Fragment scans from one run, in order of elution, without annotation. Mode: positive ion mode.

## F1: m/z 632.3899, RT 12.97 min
130.980,63.0;147.118,9.4;197.045,9.9;225.054,47.0;235.076,100.0
251.069,11.6;301.077,21.2;329.176,12.8;405.231,14.7;537.344,14.5

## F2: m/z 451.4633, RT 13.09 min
183.132,21.1;183.962,23.9;267.138,20.1;309.346,24.0;363.360,25.5
367.234,43.7;375.182,19.0;410.288,38.8;433.376,100.0;434.414,48.2

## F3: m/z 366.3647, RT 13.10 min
100.133,80.3;101.124,29.4;225.195,12.6;248.229,31.0;266.248,24.4
267.246,12.6;281.257,14.0;282.272,31.5;283.267,100.0;295.263,13.4

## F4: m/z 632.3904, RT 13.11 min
130.977,80.9;208.981,11.3;225.067,47.7;235.073,100.0;251.151,13.8
301.087,14.9;329.171,22.6;405.249,25.7;537.381,15.3;572.500,10.2

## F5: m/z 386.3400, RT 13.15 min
109.113,28.9;119.111,26.0;145.030,31.3;173.155,25.5;183.135,40.1
227.174,31.3;311.367,35.4;367.438,100.0;368.252,90.4;369.320,41.8

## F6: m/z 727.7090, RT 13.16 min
227.125,16.3;339.295,10.2;364.437,100.0;396.312,39.2;397.290,35.1
632.601,8.3;669.322,19.0;677.509,14.7;709.883,11.7;710.655,23.1

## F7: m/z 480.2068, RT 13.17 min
167.937,13.7;183.127,8.3;267.223,24.3;277.140,19.8;279.290,13.4
295.181,100.0;313.208,97.3;420.269,7.1;462.464,15.7;463.469,8.9

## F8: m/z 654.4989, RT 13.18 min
184.074,100.0;185.078,31.1;186.079,15.0

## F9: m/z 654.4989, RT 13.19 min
183.976,100.0;184.960,29.8;185.976,12.8

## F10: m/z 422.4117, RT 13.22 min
158.171,75.6;223.173,53.3;228.178,52.1;306.015,43.9;309.338,47.7
339.027,64.7;340.304,43.9;386.371,42.8;403.835,90.6;413.848,100.0

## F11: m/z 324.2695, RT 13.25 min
219.254,17.5;225.270,19.7;239.270,10.7;242.206,10.2;254.263,9.3
278.346,8.6;288.187,16.8;289.228,16.0;306.294,37.0;307.187,100.0

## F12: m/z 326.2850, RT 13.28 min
325.273,21.3;326.109,1.0;326.191,8.3;326.255,1.6;326.285,100.0
326.344,1.5;326.373,2.3

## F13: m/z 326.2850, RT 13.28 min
135.162,10.7;230.260,15.3;266.313,15.3;272.294,14.0;281.207,20.2
282.173,13.9;284.320,17.5;290.306,14.6;291.314,10.9;308.299,100.0

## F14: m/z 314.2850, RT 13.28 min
313.273,14.9;313.325,2.5;314.015,0.7;314.100,1.4;314.159,1.4
314.192,11.9;314.285,100.0

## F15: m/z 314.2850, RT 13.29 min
123.049,15.5;171.043,11.2;187.127,31.0;205.084,14.6;206.068,32.1
258.184,20.1;272.297,13.0;272.926,22.8;296.214,100.0;297.163,76.7

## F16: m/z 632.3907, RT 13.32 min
130.973,100.0;197.058,9.4;199.107,10.2;207.038,10.6;209.047,11.8
225.100,20.3;235.063,41.5;251.113,64.7;329.141,38.4;405.304,35.8

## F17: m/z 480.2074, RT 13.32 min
151.147,8.8;168.040,16.5;267.168,15.2;277.270,23.8;279.266,23.0
295.227,100.0;313.281,70.5;420.337,11.0;438.413,19.2;462.370,31.2

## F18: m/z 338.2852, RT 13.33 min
100.075,1.0;256.264,4.0;338.286,100.0

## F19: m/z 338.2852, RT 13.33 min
156.108,10.2;226.205,9.5;254.319,11.2;256.222,100.0;278.809,8.8
296.076,8.5;303.236,15.4;319.317,8.5;320.233,20.3;321.228,23.1

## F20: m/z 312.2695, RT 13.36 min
311.259,4.8;311.297,6.8;312.084,1.5;312.179,5.3;312.200,0.6
312.216,0.6;312.242,1.8;312.270,100.0;312.326,35.3;312.362,2.0

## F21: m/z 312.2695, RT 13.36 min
163.115,17.5;183.055,17.1;228.279,10.4;249.270,9.6;256.322,10.9
270.066,20.0;276.175,11.3;284.314,11.6;294.167,78.5;295.275,100.0

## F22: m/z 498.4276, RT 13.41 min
172.061,15.3;331.361,28.4;333.313,30.0;372.453,18.6;442.314,29.0
445.974,18.4;463.394,18.6;466.486,20.1;480.262,28.6;481.375,100.0

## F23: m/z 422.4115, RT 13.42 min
111.131,22.1;286.118,21.2;290.169,23.0;328.930,35.1;339.178,23.5
340.256,23.6;363.240,25.5;403.752,50.5;404.465,100.0;405.303,95.5

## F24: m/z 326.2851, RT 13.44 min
325.273,16.7;326.114,0.8;326.192,7.1;326.228,0.7;326.285,100.0
326.344,1.3;326.375,1.9

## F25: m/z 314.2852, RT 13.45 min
313.273,13.6;313.329,0.9;314.014,0.6;314.100,1.2;314.160,0.7
314.192,11.4;314.285,100.0;314.312,1.3;314.340,1.1;314.352,0.9

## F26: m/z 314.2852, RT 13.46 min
206.144,8.6;253.990,41.4;269.235,18.7;271.332,20.7;276.155,9.9
279.297,13.3;294.679,9.4;296.347,100.0;297.355,62.6;306.993,8.6

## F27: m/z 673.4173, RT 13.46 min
184.054,4.7;271.312,4.4;387.261,4.2;392.417,4.4;495.435,100.0
517.435,4.6;612.678,7.6;614.435,4.9;637.371,4.7;655.581,15.1

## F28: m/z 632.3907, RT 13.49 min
130.987,74.3;184.007,34.5;197.010,16.2;235.059,100.0;251.071,42.0
301.073,19.1;329.109,19.6;405.186,22.4;509.242,20.5;614.458,35.2

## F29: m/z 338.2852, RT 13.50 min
256.265,5.8;338.286,100.0

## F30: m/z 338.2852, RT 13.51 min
100.078,4.6;177.090,4.3;256.245,100.0;293.201,6.1;303.379,24.0
321.314,41.0

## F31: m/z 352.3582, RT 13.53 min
270.280,21.2;352.358,100.0

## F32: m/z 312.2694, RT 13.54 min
135.114,24.9;156.135,23.7;180.189,15.6;235.191,14.3;249.142,17.9
256.196,27.0;267.186,14.2;284.120,31.8;294.241,74.4;295.260,100.0

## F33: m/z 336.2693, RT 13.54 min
335.257,14.5;336.081,0.8;336.177,3.3;336.270,100.0;336.299,1.2
336.321,2.8;336.345,0.8;336.365,0.7

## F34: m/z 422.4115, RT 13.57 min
264.298,44.0;298.210,26.1;308.954,26.2;352.187,24.1;364.227,32.2
365.124,28.4;386.157,26.8;404.218,100.0;405.485,92.5;422.414,59.1

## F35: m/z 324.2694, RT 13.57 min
323.257,9.0;324.087,0.9;324.178,4.6;324.270,100.0;324.324,24.7
324.355,0.6

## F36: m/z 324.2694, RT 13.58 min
157.187,28.5;198.111,17.2;207.034,15.6;210.180,26.1;226.231,43.2
232.098,41.8;239.224,21.4;261.271,14.6;279.259,18.7;306.319,100.0

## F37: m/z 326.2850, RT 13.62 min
325.273,15.5;325.325,1.1;326.109,0.8;326.192,5.9;326.285,100.0
326.343,1.5;326.359,0.5;326.375,2.3

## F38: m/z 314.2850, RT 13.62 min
313.274,10.5;313.330,17.4;314.100,1.3;314.160,0.9;314.192,10.7
314.215,1.1;314.230,0.9;314.256,1.0;314.285,100.0;314.332,3.2

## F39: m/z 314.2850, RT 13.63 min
85.039,14.8;240.206,23.3;254.216,24.3;258.063,19.4;269.247,16.6
272.187,24.6;273.100,13.2;279.132,27.0;296.256,100.0;297.252,79.0

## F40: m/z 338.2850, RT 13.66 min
256.264,4.1;321.317,0.6;338.286,100.0

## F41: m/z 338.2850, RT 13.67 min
155.175,4.9;256.297,80.7;268.256,6.5;280.026,13.0;295.323,6.8
296.303,4.7;303.321,36.6;310.272,5.3;321.328,100.0;322.085,5.8

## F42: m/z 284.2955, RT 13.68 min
161.810,0.5;284.296,100.0

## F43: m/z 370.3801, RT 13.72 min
95.979,46.0;113.946,45.9;158.965,100.0

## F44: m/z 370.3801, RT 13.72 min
109.137,31.6;138.941,29.9;158.878,33.4;246.146,27.8;286.200,18.6
327.110,26.0;328.408,29.2;338.345,18.8;352.168,100.0;353.304,48.5

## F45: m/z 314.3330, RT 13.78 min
313.276,3.0;313.331,100.0;314.193,1.4;314.285,16.2;314.334,25.8

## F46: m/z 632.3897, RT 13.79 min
131.015,54.6;197.186,12.4;207.113,9.6;209.091,13.1;225.102,13.1
235.112,100.0;301.146,16.2;311.175,11.1;405.248,12.0;509.328,37.1

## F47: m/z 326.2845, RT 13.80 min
325.273,12.9;325.311,1.5;326.110,0.7;326.192,5.1;326.285,100.0
326.344,3.9;326.379,1.8

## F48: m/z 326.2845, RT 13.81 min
207.117,16.2;213.058,26.6;216.238,15.0;242.163,13.2;249.154,12.5
281.241,11.1;283.289,21.1;308.188,100.0;309.245,56.8;318.355,11.7

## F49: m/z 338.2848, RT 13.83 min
256.264,1.0;303.305,1.0;321.315,0.7;338.285,100.0

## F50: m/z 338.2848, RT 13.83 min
128.143,5.1;212.210,5.5;226.283,7.2;240.169,6.7;254.306,15.2
256.201,41.6;282.261,10.5;303.240,42.8;320.220,13.4;321.286,100.0

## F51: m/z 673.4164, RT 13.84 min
387.288,86.5;391.229,41.2;537.186,27.7;549.463,71.7;614.511,75.8
615.354,31.5;637.448,34.7;643.651,51.8;655.274,100.0;656.367,59.6

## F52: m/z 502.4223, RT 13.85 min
202.072,69.1;264.257,16.7;307.323,46.8;335.318,12.4;409.344,22.4
442.472,15.5;446.235,15.6;466.351,86.5;484.376,35.2;485.398,100.0

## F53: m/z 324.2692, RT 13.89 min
147.093,9.1;186.152,10.8;196.045,10.8;227.197,13.5;235.226,10.7
238.295,14.7;242.050,9.2;247.250,19.9;306.323,100.0;307.359,75.5

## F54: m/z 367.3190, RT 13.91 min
132.992,0.9;189.825,0.8;215.933,0.8;270.743,0.7;367.320,100.0

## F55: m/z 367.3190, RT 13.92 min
243.224,10.4;255.245,12.4;284.288,10.5;291.163,11.0;293.312,26.6
307.223,18.7;311.322,17.0;331.341,12.4;349.321,100.0;350.308,12.9

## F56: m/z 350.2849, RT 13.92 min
115.094,1.6;133.105,2.3;135.083,1.1;143.089,1.9;171.121,17.9
218.157,1.2;350.286,100.0

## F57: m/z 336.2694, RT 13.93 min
177.083,0.5;336.270,100.0

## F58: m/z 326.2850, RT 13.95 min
325.273,10.2;326.106,0.6;326.192,4.9;326.285,100.0;326.342,1.8
326.359,0.6;326.375,2.3

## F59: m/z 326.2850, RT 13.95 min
191.205,11.7;233.131,12.3;242.242,12.7;251.089,12.3;289.234,14.6
290.211,24.4;291.145,18.1;298.295,10.2;308.216,100.0;309.383,94.3

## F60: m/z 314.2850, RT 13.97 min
313.275,8.6;313.331,21.6;313.364,1.3;314.099,1.7;314.160,1.0
314.193,7.9;314.285,100.0;314.331,3.8

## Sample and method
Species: Homo sapiens
Acquired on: LTQ Orbitrap Velos
Treatment: mock infection
Strain: HEK293T-ACE2
Material: cells
Title: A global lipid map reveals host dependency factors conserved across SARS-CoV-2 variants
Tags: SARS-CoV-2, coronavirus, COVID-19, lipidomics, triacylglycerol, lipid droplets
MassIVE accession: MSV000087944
